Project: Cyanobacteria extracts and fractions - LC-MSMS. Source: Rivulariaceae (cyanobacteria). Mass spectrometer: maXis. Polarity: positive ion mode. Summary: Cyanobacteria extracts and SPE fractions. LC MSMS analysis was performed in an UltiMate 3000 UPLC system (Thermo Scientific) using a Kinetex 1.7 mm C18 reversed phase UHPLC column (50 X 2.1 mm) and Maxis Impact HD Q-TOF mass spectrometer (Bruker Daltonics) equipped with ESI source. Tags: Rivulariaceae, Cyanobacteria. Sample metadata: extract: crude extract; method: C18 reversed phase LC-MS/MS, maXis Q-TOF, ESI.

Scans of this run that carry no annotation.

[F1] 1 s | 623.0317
289.932 / 5, 290.916 / 4, 329.947 / 4, 331.944 / 9, 351.951 / 7, 353.946 / 4, 393.963 / 17, 395.959 / 4, 413.970 / 12, 415.966 / 12, 455.983 / 16, 457.978 / 4, 475.990 / 18, 477.986 / 32, 478.986 / 4, 540.004 / 83, 541.006 / 10, 558.016 / 25, 623.032 / 100.

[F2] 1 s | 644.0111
158.945 / 4, 318.877 / 5, 327.219 / 4, 354.888 / 4, 436.009 / 5, 454.849 / 4, 476.830 / 4, 522.024 / 4, 540.010 / 7, 542.002 / 5, 582.013 / 5, 602.021 / 30, 603.019 / 9, 622.035 / 6, 644.009 / 100.

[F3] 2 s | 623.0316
289.931 / 6, 331.945 / 9, 333.940 / 4, 351.950 / 6, 393.964 / 18, 413.970 / 12, 415.966 / 11, 455.983 / 15, 457.979 / 5, 475.990 / 19, 477.986 / 32, 540.004 / 85, 541.005 / 10, 558.015 / 28, 623.031 / 100.

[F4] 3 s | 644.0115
325.203 / 12, 327.182 / 4, 327.221 / 9, 343.209 / 4, 455.979 / 4, 477.466 / 5, 582.025 / 5, 602.018 / 40, 603.010 / 6, 622.037 / 7, 644.015 / 100.

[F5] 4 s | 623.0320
269.925 / 4, 289.931 / 5, 290.915 / 4, 331.945 / 10, 351.952 / 8, 353.948 / 4, 393.964 / 19, 395.959 / 4, 413.971 / 13, 415.966 / 11, 455.983 / 15, 457.978 / 4, 475.989 / 18, 477.985 / 31, 478.982 / 4, 540.004 / 87, 541.006 / 9, 558.016 / 27, 623.032 / 100.

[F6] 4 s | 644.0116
318.968 / 3, 325.212 / 6, 327.213 / 8, 329.121 / 3, 339.180 / 4, 540.000 / 6, 602.023 / 28, 622.029 / 6, 644.011 / 100.

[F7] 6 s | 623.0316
289.932 / 5, 331.945 / 9, 351.951 / 7, 393.964 / 16, 413.970 / 10, 415.966 / 9, 455.983 / 15, 457.978 / 5, 475.989 / 19, 477.986 / 28, 540.004 / 78, 541.006 / 10, 558.016 / 25, 623.032 / 100.

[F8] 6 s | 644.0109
325.203 / 3, 341.201 / 10, 539.997 / 6, 582.020 / 5, 602.024 / 32, 603.035 / 7, 622.026 / 9, 623.027 / 4, 644.012 / 100.

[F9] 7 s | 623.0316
269.924 / 4, 289.931 / 5, 331.944 / 10, 351.951 / 7, 393.964 / 18, 395.959 / 4, 413.971 / 10, 415.967 / 11, 455.983 / 16, 457.979 / 5, 475.990 / 17, 477.986 / 31, 540.004 / 76, 541.008 / 10, 558.015 / 27, 623.032 / 100.

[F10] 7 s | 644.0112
327.216 / 6, 339.180 / 4, 507.494 / 4, 518.003 / 4, 540.009 / 5, 557.762 / 4, 562.013 / 4, 602.022 / 38, 603.015 / 13, 619.927 / 5, 622.034 / 9, 644.011 / 100.

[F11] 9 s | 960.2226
339.147 / 4, 339.184 / 51, 340.189 / 15, 341.198 / 31, 342.201 / 7, 343.208 / 3, 357.195 / 5, 622.025 / 3, 644.011 / 100, 645.015 / 13.

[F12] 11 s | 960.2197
299.057 / 4, 339.185 / 58, 340.189 / 19, 341.200 / 49, 342.205 / 9, 343.208 / 5, 357.193 / 11, 622.024 / 7, 644.009 / 100, 645.015 / 16.

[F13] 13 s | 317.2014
84.931 / 12, 90.950 / 8, 111.018 / 13, 119.060 / 8, 133.078 / 8, 139.016 / 100, 143.064 / 12, 151.019 / 7, 155.049 / 12, 161.076 / 10, 167.012 / 34, 171.045 / 44, 171.097 / 8, 182.941 / 10, 183.047 / 10, 190.972 / 8, 197.116 / 12, 198.921 / 14, 199.043 / 27, 216.935 / 17, 218.970 / 16, 227.038 / 41, 227.098 / 13, 228.043 / 8, 232.911 / 10, 234.945 / 17, 258.121 / 33, 286.116 / 31.

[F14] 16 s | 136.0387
62.950 / 3, 91.027 / 6, 91.995 / 20, 94.011 / 9, 109.024 / 8, 119.010 / 100, 120.012 / 12, 123.988 / 3, 136.038 / 27.

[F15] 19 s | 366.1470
121.040 / 100, 122.044 / 9, 145.067 / 3, 147.059 / 4, 159.059 / 5, 161.062 / 3, 164.083 / 6, 175.055 / 3, 175.079 / 10, 176.087 / 25, 187.081 / 5, 188.090 / 6, 190.106 / 4, 200.089 / 17, 202.105 / 69, 203.108 / 9, 218.102 / 41, 219.109 / 26, 220.115 / 7, 235.102 / 4, 236.113 / 45, 237.116 / 6, 278.128 / 4, 305.147 / 4, 366.147 / 73.

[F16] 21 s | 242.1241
71.017 / 11, 81.003 / 4, 84.051 / 14, 84.932 / 6, 85.036 / 5, 94.041 / 6, 95.021 / 7, 98.032 / 5, 99.017 / 100, 100.021 / 7, 105.045 / 11, 112.050 / 31, 115.049 / 6, 120.031 / 4, 126.067 / 4, 129.932 / 4, 140.053 / 5, 144.079 / 17, 145.064 / 25, 152.051 / 6, 157.081 / 5, 182.101 / 4, 183.072 / 5, 184.942 / 5, 198.131 / 5, 199.048 / 4, 227.046 / 4, 242.126 / 11.

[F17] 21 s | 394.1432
91.027 / 5, 109.041 / 3, 112.059 / 4, 121.040 / 100, 122.044 / 9, 171.048 / 4, 186.072 / 18, 202.071 / 5, 204.085 / 7, 210.061 / 4, 273.080 / 3.

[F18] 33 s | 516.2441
186.071 / 12, 187.070 / 2, 202.068 / 2, 309.149 / 1, 335.127 / 27, 336.131 / 6, 351.159 / 32, 352.162 / 8, 353.165 / 2, 413.174 / 5, 516.244 / 100.

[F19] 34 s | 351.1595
95.058 / 2, 105.043 / 6, 114.073 / 2, 121.041 / 3, 143.063 / 2, 152.049 / 4, 157.079 / 2, 158.907 / 2, 165.073 / 3, 166.069 / 2, 170.076 / 2, 179.067 / 3, 186.071 / 26, 187.073 / 3, 188.044 / 2, 189.087 / 2, 195.096 / 3, 209.996 / 2, 214.897 / 2, 238.030 / 4, 243.119 / 2, 247.923 / 3, 256.094 / 2, 297.981 / 3, 301.066 / 2, 329.945 / 3, 349.154 / 3, 351.160 / 100.

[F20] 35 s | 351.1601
84.935 / 5, 97.036 / 6, 100.085 / 8, 105.045 / 10, 120.954 / 7, 152.024 / 5, 186.072 / 23, 187.075 / 7, 198.098 / 7, 198.936 / 5, 201.094 / 6, 226.943 / 5, 235.045 / 6, 238.063 / 7, 247.920 / 5, 250.215 / 6, 266.209 / 6, 276.093 / 5, 279.899 / 5, 316.104 / 6, 331.942 / 6, 349.166 / 7, 351.159 / 100.

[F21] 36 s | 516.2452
150.068 / 16, 151.071 / 6, 174.113 / 4, 186.071 / 17, 196.082 / 4, 275.833 / 3, 295.157 / 4, 301.002 / 3, 320.138 / 4, 322.923 / 4, 335.127 / 20, 336.136 / 5, 351.160 / 27, 352.164 / 9, 359.173 / 4, 381.192 / 3, 396.073 / 3, 413.177 / 6, 414.185 / 4, 514.258 / 6, 516.243 / 100.

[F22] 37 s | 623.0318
289.931 / 5, 290.916 / 3, 291.929 / 4, 331.945 / 9, 351.952 / 6, 353.948 / 4, 393.963 / 18, 413.970 / 10, 415.966 / 11, 455.983 / 17, 457.979 / 6, 475.990 / 18, 477.986 / 30, 540.004 / 76, 541.007 / 8, 558.015 / 27, 623.032 / 100.

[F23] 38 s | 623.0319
287.935 / 4, 289.932 / 5, 290.915 / 4, 331.944 / 9, 351.952 / 6, 353.947 / 4, 373.955 / 4, 393.964 / 20, 413.971 / 14, 415.968 / 10, 455.982 / 17, 457.979 / 6, 475.989 / 19, 477.986 / 32, 478.986 / 4, 540.004 / 85, 541.006 / 10, 558.014 / 27, 559.018 / 4, 623.032 / 100.

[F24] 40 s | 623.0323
289.932 / 4, 331.944 / 7, 351.951 / 6, 393.963 / 16, 413.970 / 9, 415.966 / 11, 455.983 / 14, 457.979 / 5, 475.990 / 15, 477.985 / 28, 478.986 / 4, 540.004 / 78, 541.007 / 9, 558.016 / 25, 623.031 / 100.

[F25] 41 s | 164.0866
77.008 / 7, 79.024 / 12, 84.930 / 9, 103.028 / 32, 105.043 / 100, 106.045 / 9.

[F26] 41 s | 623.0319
289.932 / 5, 329.950 / 4, 331.944 / 10, 351.952 / 8, 353.947 / 4, 393.964 / 18, 413.970 / 11, 415.965 / 11, 455.983 / 18, 457.979 / 4, 475.990 / 18, 477.985 / 31, 540.004 / 84, 541.007 / 8, 558.016 / 27, 623.032 / 100.

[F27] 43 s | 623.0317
269.923 / 5, 289.931 / 5, 291.927 / 4, 331.945 / 8, 351.952 / 8, 393.964 / 17, 395.960 / 4, 413.970 / 13, 415.967 / 10, 455.983 / 15, 457.980 / 5, 475.990 / 18, 477.985 / 34, 540.004 / 86, 541.007 / 10, 558.016 / 27, 623.032 / 100.

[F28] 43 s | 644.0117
314.905 / 5, 325.208 / 7, 327.193 / 7, 327.220 / 7, 431.857 / 5, 477.984 / 5, 500.779 / 5, 513.465 / 5, 540.015 / 7, 602.020 / 61, 602.106 / 6, 622.036 / 14, 644.013 / 100.

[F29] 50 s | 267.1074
105.043 / 4, 130.977 / 9, 131.059 / 8, 140.126 / 4, 149.072 / 6, 160.991 / 6, 169.074 / 6, 193.065 / 7, 199.127 / 5, 209.061 / 32, 235.077 / 5, 245.034 / 8, 249.092 / 23, 267.107 / 100.

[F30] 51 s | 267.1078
84.932 / 5, 105.044 / 6, 130.977 / 9, 131.061 / 6, 145.079 / 5, 148.995 / 7, 158.908 / 8, 180.010 / 5, 193.065 / 9, 194.071 / 7, 196.106 / 4, 197.032 / 4, 209.062 / 38, 245.036 / 8, 249.098 / 24, 267.107 / 100.

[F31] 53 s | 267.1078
105.043 / 6, 129.045 / 5, 130.981 / 8, 163.051 / 5, 178.031 / 5, 182.053 / 5, 193.065 / 13, 206.032 / 6, 209.062 / 28, 235.083 / 8, 249.096 / 16, 267.107 / 100.

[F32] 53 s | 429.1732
155.062 / 4, 185.117 / 4, 217.058 / 6, 234.104 / 4, 248.090 / 20, 249.091 / 6, 291.866 / 6, 293.864 / 5, 331.206 / 4, 367.178 / 21, 370.785 / 11, 372.780 / 13, 413.374 / 4, 427.196 / 10, 429.174 / 100.

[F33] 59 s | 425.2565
182.060 / 23, 224.110 / 100, 225.113 / 12.

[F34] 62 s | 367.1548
125.070 / 3, 148.923 / 3, 177.072 / 3, 188.902 / 5, 202.068 / 12, 283.124 / 6, 367.157 / 100.

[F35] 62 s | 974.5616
150.070 / 15, 153.119 / 3, 181.115 / 8, 209.111 / 21, 210.113 / 6, 243.097 / 5, 308.149 / 3, 355.179 / 4, 357.195 / 8, 386.201 / 76, 387.203 / 21, 498.097 / 4, 500.094 / 5, 514.299 / 4, 644.012 / 4, 839.464 / 3, 955.345 / 4, 956.550 / 100, 957.553 / 49, 958.559 / 13, 959.561 / 3, 974.553 / 9.

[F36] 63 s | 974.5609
142.061 / 7, 150.070 / 32, 206.073 / 9, 209.111 / 52, 210.116 / 11, 243.097 / 15, 326.133 / 7, 339.183 / 8, 355.179 / 16, 356.186 / 7, 357.188 / 8, 386.200 / 93, 387.198 / 22, 388.205 / 6, 498.102 / 9, 500.093 / 7, 514.287 / 7, 571.349 / 14, 622.032 / 6, 644.017 / 18, 748.429 / 9, 815.470 / 9, 953.358 / 7, 956.555 / 100, 957.558 / 83, 958.556 / 21, 959.549 / 7, 974.559 / 15.

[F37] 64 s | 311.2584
79.023 / 6, 86.030 / 13, 93.042 / 12, 95.059 / 9, 98.033 / 10, 105.044 / 3, 107.060 / 19, 121.077 / 4, 124.051 / 7, 149.108 / 4, 164.088 / 20, 234.171 / 15, 235.174 / 5, 236.178 / 3, 248.883 / 4, 252.182 / 100, 253.183 / 12.

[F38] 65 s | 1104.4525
187.105 / 26, 215.102 / 23, 216.109 / 8, 226.936 / 10, 227.985 / 13, 229.985 / 18, 230.987 / 9, 243.098 / 57, 244.103 / 11, 324.141 / 7, 339.187 / 8, 452.237 / 9, 470.258 / 10, 498.098 / 96, 499.100 / 30, 500.100 / 76, 501.106 / 19, 587.337 / 14, 622.038 / 9, 949.342 / 8, 1084.443 / 86, 1085.448 / 54, 1086.442 / 100, 1087.440 / 52, 1088.447 / 24, 1102.433 / 9, 1102.510 / 8, 1104.446 / 15.

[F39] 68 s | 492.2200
150.070 / 100, 151.073 / 9, 158.058 / 6, 215.099 / 9, 230.140 / 6, 243.098 / 7, 274.130 / 46, 275.137 / 10, 279.090 / 6, 287.110 / 7, 288.099 / 8, 295.152 / 7, 336.131 / 7, 345.137 / 10, 354.138 / 8, 380.652 / 5, 392.114 / 6, 411.668 / 14, 412.190 / 5, 433.677 / 9, 434.174 / 9, 442.681 / 10, 449.141 / 11, 470.714 / 9, 483.215 / 15, 483.710 / 7, 487.155 / 10, 492.219 / 83.

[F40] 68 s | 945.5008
150.070 / 16, 153.120 / 4, 158.061 / 4, 181.115 / 12, 209.112 / 36, 210.114 / 4, 259.116 / 4, 264.155 / 3, 268.114 / 8, 274.132 / 3, 292.156 / 6, 295.152 / 9, 386.200 / 100, 387.203 / 21, 388.208 / 4, 407.190 / 4, 425.196 / 12, 426.196 / 5, 469.237 / 12, 470.250 / 3, 503.288 / 4, 644.011 / 4, 719.368 / 7, 770.416 / 10, 771.410 / 4, 927.490 / 30, 928.495 / 17, 929.486 / 5.

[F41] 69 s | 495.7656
84.051 / 4, 114.067 / 12, 120.053 / 5, 129.079 / 9, 142.064 / 20, 150.069 / 100, 151.073 / 14, 187.104 / 8, 215.101 / 27, 216.105 / 7, 220.116 / 6, 225.109 / 9, 243.098 / 23, 261.149 / 4, 269.152 / 7, 274.132 / 10, 275.132 / 6, 295.162 / 12, 298.168 / 5, 308.152 / 4, 325.678 / 6, 343.200 / 5, 454.246 / 4, 481.760 / 4, 483.714 / 4, 486.759 / 7, 492.722 / 26, 493.224 / 7.

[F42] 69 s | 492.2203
84.053 / 4, 114.065 / 11, 142.065 / 7, 150.070 / 100, 151.072 / 8, 167.063 / 5, 215.105 / 10, 230.137 / 6, 243.099 / 12, 274.128 / 23, 275.096 / 5, 275.138 / 6, 295.158 / 13, 345.136 / 7, 354.140 / 5, 393.100 / 5, 425.218 / 6, 433.680 / 9, 442.683 / 5, 449.141 / 6, 470.208 / 5, 470.704 / 6, 481.766 / 5, 483.213 / 12, 483.715 / 7, 487.155 / 8, 488.158 / 5, 492.221 / 58.

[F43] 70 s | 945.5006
150.069 / 16, 158.060 / 4, 181.116 / 14, 209.112 / 37, 210.116 / 6, 259.112 / 5, 264.162 / 3, 268.116 / 6, 274.132 / 4, 295.154 / 11, 325.203 / 4, 386.201 / 100, 387.205 / 23, 388.205 / 4, 407.183 / 6, 425.198 / 17, 426.198 / 4, 469.239 / 8, 503.283 / 4, 622.026 / 3, 644.011 / 5, 669.361 / 4, 719.366 / 5, 770.408 / 6, 927.488 / 34, 928.494 / 16, 929.504 / 4.

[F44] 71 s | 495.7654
84.052 / 4, 114.066 / 17, 120.056 / 12, 129.080 / 10, 142.064 / 28, 143.065 / 4, 150.069 / 100, 151.073 / 6, 170.076 / 5, 187.107 / 6, 215.103 / 15, 216.106 / 7, 220.118 / 4, 243.100 / 19, 244.102 / 6, 261.144 / 9, 295.160 / 14, 313.176 / 4, 326.167 / 4, 343.203 / 4, 371.198 / 6, 393.220 / 4, 425.226 / 5, 483.273 / 4, 487.259 / 5, 490.259 / 5, 492.721 / 5, 493.223 / 5.

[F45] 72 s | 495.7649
84.050 / 12, 114.066 / 19, 120.058 / 11, 129.078 / 8, 142.065 / 30, 147.022 / 7, 150.070 / 100, 151.074 / 12, 212.120 / 12, 215.100 / 24, 224.108 / 10, 225.109 / 7, 231.131 / 6, 243.102 / 18, 269.151 / 18, 281.152 / 6, 295.155 / 14, 308.151 / 9, 331.184 / 12, 353.188 / 10, 364.194 / 8, 411.218 / 9, 417.206 / 7, 425.223 / 11, 426.244 / 11, 460.284 / 7, 461.269 / 8, 473.172 / 7.

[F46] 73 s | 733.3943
120.056 / 25, 130.977 / 8, 150.070 / 72, 151.070 / 7, 187.106 / 17, 215.101 / 61, 243.097 / 77, 268.193 / 11, 308.113 / 23, 309.115 / 9, 311.164 / 10, 350.198 / 23, 356.189 / 11, 411.233 / 10, 420.186 / 100, 421.190 / 25, 439.225 / 14, 445.274 / 21, 511.308 / 7, 538.302 / 9, 616.310 / 15, 622.032 / 12, 623.029 / 11, 644.020 / 14, 687.384 / 7, 715.384 / 57, 716.388 / 24, 733.396 / 15.

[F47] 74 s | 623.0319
289.931 / 6, 331.945 / 9, 351.951 / 7, 353.948 / 5, 393.964 / 16, 413.970 / 10, 415.967 / 10, 455.982 / 17, 457.979 / 5, 475.990 / 17, 477.986 / 31, 478.985 / 4, 540.003 / 79, 541.007 / 9, 558.015 / 27, 623.031 / 100.

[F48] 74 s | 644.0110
298.882 / 5, 325.204 / 15, 327.183 / 5, 327.221 / 10, 339.191 / 6, 346.919 / 5, 415.967 / 7, 482.848 / 5, 510.976 / 5, 538.537 / 6, 562.010 / 5, 602.023 / 35, 622.038 / 11, 644.012 / 100.

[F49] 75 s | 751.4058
120.055 / 9, 150.070 / 55, 151.072 / 8, 187.101 / 7, 197.111 / 8, 215.103 / 41, 216.105 / 5, 243.098 / 73, 244.100 / 10, 249.146 / 9, 308.119 / 13, 311.164 / 6, 332.181 / 6, 350.199 / 13, 351.201 / 6, 411.233 / 5, 420.185 / 100, 421.189 / 30, 439.229 / 13, 445.278 / 11, 446.279 / 7, 616.310 / 10, 687.388 / 7, 715.384 / 50, 716.389 / 22, 717.399 / 5, 733.395 / 32, 734.398 / 20.

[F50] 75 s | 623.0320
269.925 / 5, 289.931 / 5, 331.945 / 9, 333.939 / 4, 351.951 / 8, 353.949 / 4, 373.957 / 4, 393.963 / 19, 413.971 / 13, 415.967 / 13, 455.983 / 19, 457.978 / 5, 475.989 / 20, 477.986 / 33, 478.985 / 5, 540.004 / 88, 541.006 / 11, 558.015 / 28, 559.019 / 4, 623.032 / 100.

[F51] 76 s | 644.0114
325.203 / 12, 326.210 / 8, 327.220 / 13, 542.025 / 9, 580.626 / 5, 602.022 / 51, 603.013 / 6, 644.011 / 100.
